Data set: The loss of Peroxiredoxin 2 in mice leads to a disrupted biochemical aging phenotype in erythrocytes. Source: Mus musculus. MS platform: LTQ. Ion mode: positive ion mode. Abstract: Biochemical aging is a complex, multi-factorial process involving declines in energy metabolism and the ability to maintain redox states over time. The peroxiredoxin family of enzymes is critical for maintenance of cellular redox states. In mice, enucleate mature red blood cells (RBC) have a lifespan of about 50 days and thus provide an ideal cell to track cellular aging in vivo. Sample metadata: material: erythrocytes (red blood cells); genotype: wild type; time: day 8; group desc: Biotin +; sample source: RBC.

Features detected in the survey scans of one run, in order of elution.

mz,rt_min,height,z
372.1,2.95,1.3e4,-
377.9,2.95,1.3e4,-
277.0,2.95,1.2e4,-
346.1,2.95,1.1e4,-
430.8,2.95,1.0e4,-
276.1,2.95,9.7e3,-
598.7,2.95,9.2e3,1
350.0,2.95,9.1e3,-
426.8,2.95,8.2e3,-
319.3,2.95,7.9e3,-
447.9,2.95,7.6e3,-
555.8,2.95,7.5e3,1
413.7,2.95,7.1e3,-
406.2,2.95,6.9e3,-
408.4,2.96,1.4e4,-
304.0,2.96,1.4e4,-
385.2,2.96,1.3e4,-
352.0,2.96,9.9e3,-
305.9,2.96,8.9e3,-
388.6,2.96,8.0e3,-
429.8,2.96,7.4e3,-
423.1,2.96,6.8e3,-
216.1,2.97,2.2e4,-
343.2,2.97,7.1e3,-
214.1,2.98,4.5e4,-
256.2,2.98,2.0e4,-
232.1,2.98,2.2e4,-
142.1,2.99,4.0e4,-
219.1,2.99,3.1e4,-
409.2,2.99,1.1e4,-
437.2,2.99,7.3e3,-
446.2,3.00,5.0e4,1
206.1,3.00,2.4e4,-
294.0,3.00,1.0e4,-
441.1,3.00,7.7e3,-
143.1,3.01,2.2e4,-
280.2,3.01,1.9e4,-
113.2,3.01,1.1e4,-
515.1,3.01,8.3e3,1
451.3,3.01,7.7e3,-
